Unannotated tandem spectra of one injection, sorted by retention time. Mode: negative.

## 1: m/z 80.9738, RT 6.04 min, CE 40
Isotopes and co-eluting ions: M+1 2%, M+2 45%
high: 80.916

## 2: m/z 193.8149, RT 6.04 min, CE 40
high: 160.841 | mid: 158.846 | low: 193.815

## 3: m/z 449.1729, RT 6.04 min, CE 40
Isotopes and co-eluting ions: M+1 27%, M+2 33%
high: 50.625, 61.443, 68.096, 72.571, 82.360, 141.190, 213.672, 303.087

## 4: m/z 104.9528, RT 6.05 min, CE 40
high: 53.959, 55.592, 92.274, 92.959

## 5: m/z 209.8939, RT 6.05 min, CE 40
high: 61.987

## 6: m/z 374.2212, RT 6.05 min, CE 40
high: 214.967, 225.216, 232.108, 303.112

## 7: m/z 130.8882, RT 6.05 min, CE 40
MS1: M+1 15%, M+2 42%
high: 130.888 | low: 55.058, 80.061, 115.919

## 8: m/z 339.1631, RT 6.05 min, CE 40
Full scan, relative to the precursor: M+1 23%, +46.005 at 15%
high: 183.011, 339.160 | mid: 184.016 | low: 160.840, 162.837, 170.001, 197.025

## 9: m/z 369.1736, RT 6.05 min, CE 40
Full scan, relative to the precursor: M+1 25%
high: 369.172 | mid: 183.012, 199.007 | low: 60.890, 61.987, 79.955, 97.098, 104.135, 119.945, 129.847, 164.962, 174.831, 186.001, 217.234, 303.059

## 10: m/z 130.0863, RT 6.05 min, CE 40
high: 61.987, 130.087

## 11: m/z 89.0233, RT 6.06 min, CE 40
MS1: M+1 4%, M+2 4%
high: 89.023 | low: 71.013, 87.008

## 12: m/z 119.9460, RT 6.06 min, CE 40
high: 61.987 | low: 119.946

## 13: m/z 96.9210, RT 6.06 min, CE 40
high: 78.958, 96.921 | mid: 53.876, 61.534, 62.408

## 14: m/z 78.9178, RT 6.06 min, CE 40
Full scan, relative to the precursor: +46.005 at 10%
high: 78.918 | low: 62.976

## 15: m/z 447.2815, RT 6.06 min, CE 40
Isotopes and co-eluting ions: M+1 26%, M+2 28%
high: 411.306, 412.312, 447.282 | mid: 92.926, 94.924, 141.821, 303.030, 303.107, 411.419

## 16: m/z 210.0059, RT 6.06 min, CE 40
high: 61.987

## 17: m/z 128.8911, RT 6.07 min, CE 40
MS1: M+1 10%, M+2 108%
high: 128.891 | mid: 61.987 | low: 90.347, 109.424

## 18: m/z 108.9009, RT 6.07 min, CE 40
high: 60.056, 61.050, 80.134, 108.901

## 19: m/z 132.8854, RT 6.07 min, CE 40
high: 132.886 | mid: 99.925, 115.920 | low: 80.068, 116.919

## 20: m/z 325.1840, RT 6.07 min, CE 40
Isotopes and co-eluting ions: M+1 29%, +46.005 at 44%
high: 183.012, 325.188 | mid: 92.927, 184.018, 303.044, 303.130 | low: 73.901

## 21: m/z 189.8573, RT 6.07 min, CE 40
high: 143.864 | mid: 61.987, 145.862, 161.875, 189.858

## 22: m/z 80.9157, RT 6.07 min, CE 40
high: 80.916 | low: 80.047, 80.070

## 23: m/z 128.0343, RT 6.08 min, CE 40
high: 61.987, 128.035 | mid: 121.084

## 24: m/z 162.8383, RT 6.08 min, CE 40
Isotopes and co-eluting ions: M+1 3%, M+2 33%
high: 162.838 | low: 162.875, 162.887, 162.902

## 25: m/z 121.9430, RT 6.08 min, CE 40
high: 61.987 | low: 94.028, 121.943

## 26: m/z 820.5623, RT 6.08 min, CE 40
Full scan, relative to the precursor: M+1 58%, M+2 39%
high: 61.987, 281.248, 770.571 | mid: 78.958, 282.252, 771.573

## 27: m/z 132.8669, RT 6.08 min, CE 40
high: 132.866 | mid: 92.024, 99.925, 115.919

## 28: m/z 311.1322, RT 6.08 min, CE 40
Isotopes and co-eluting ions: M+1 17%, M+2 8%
high: 155.988, 183.011, 247.171 | mid: 61.987, 70.096, 79.957, 119.946, 184.016, 197.998, 209.904, 211.006, 217.925, 248.174, 293.211, 303.095

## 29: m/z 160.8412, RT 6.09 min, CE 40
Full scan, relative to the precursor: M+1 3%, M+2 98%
high: 160.841 | low: 125.872, 143.865

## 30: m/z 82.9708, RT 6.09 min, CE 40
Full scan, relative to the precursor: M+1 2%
high: 50.022, 54.023, 62.043, 62.050, 69.889, 73.931

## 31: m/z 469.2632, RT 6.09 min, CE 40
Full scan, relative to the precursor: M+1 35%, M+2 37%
high: 411.305, 469.262 | mid: 412.311 | low: 290.224, 291.226, 303.103, 347.289

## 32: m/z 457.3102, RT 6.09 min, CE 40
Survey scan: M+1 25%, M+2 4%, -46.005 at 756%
high: 411.305 | mid: 92.927, 412.307 | low: 199.058, 251.099, 347.284

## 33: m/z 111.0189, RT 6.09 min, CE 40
high: 68.995, 111.019 | mid: 87.042

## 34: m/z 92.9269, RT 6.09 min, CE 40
high: 92.927

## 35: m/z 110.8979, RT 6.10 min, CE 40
high: 68.995, 80.065, 110.898

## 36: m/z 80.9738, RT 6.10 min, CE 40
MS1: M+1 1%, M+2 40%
high: 52.996

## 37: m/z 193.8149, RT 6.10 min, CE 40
high: 160.841 | mid: 158.846 | low: 193.815

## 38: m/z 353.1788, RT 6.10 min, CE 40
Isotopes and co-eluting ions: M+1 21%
high: 183.011, 353.179 | mid: 184.017 | low: 170.002, 197.028, 199.007, 303.071

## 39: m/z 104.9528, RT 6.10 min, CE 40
high: 51.006, 62.962, 72.071, 80.058, 92.886

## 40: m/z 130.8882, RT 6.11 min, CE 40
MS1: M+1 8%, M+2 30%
high: 130.888 | mid: 61.987, 115.920 | low: 65.958, 85.065, 100.933

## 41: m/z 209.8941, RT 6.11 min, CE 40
high: 61.987

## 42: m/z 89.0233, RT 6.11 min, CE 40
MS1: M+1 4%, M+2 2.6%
high: 89.023 | low: 71.013, 85.079, 87.008

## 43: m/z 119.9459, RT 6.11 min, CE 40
high: 61.987

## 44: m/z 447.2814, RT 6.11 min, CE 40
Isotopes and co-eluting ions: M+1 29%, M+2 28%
high: 411.306, 412.306, 447.284 | mid: 94.924, 100.887, 213.045, 213.089, 303.132, 370.059

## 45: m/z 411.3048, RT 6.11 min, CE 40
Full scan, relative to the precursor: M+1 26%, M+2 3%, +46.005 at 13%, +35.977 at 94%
high: 411.305 | low: 97.061, 98.068, 183.010, 252.207, 254.211, 290.223, 291.226, 328.273, 329.278, 346.283, 347.291, 348.294, 349.308, 353.179, 355.195, 366.310, 367.315

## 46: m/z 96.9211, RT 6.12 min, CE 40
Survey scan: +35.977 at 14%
high: 78.958, 96.921 | mid: 73.377, 82.777, 91.779

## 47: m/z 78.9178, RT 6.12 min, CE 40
high: 78.918 | low: 78.939, 78.958

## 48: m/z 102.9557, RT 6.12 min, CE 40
high: 53.854, 61.987, 81.416, 83.429

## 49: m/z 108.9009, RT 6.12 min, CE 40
high: 58.411, 79.541, 108.901

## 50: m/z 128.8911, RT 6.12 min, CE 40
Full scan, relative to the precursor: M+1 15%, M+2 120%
high: 61.987, 128.892

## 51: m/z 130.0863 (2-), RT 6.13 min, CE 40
high: 61.987, 130.086, 131.889 | mid: 88.039, 125.045, 217.741

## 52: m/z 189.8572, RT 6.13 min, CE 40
high: 143.865 | mid: 61.987, 145.862, 161.875, 189.857

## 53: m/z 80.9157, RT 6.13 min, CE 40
high: 80.916

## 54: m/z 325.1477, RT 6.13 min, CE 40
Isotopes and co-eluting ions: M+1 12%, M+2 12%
high: 92.927, 183.011, 261.186 | mid: 61.987, 80.102, 93.032, 94.924, 150.886, 155.988, 168.832, 170.003, 184.016, 197.998, 211.007, 214.067, 303.045, 303.119

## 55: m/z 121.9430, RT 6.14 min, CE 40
high: 61.987 | low: 121.943

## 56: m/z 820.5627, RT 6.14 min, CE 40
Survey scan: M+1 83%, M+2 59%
high: 61.987, 281.248, 770.569 | mid: 78.958, 282.252, 771.577 | low: 168.043, 281.319

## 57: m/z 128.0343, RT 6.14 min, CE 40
high: 61.987, 128.035 | mid: 64.040, 90.882

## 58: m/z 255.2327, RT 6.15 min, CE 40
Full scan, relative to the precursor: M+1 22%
high: 255.233 | low: 79.885, 138.920, 140.916, 214.749, 214.789, 219.848

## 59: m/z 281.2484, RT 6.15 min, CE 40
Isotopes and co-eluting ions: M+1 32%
high: 281.249 | mid: 92.927 | low: 150.886

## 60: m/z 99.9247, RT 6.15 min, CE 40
high: 99.925 | low: 84.897, 87.586

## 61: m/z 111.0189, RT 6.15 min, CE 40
high: 68.994, 111.019 | mid: 56.165, 69.228

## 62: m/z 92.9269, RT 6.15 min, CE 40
high: 92.927 | low: 50.134, 88.104

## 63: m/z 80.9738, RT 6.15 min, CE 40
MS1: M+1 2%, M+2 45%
high: 80.916

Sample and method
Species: Homo sapiens
Instrument: Thermo Orbitrap Exploris 120
Study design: Whole blood metabolomics of patients with maple syrup urine disease (BCKDHA mutation), patients after liver transplantation, and healthy controls. The design compares disease and post-transplant groups with healthy controls in positive and negative ion modes.
Method: negative ion mode, C18
Material: whole blood
Run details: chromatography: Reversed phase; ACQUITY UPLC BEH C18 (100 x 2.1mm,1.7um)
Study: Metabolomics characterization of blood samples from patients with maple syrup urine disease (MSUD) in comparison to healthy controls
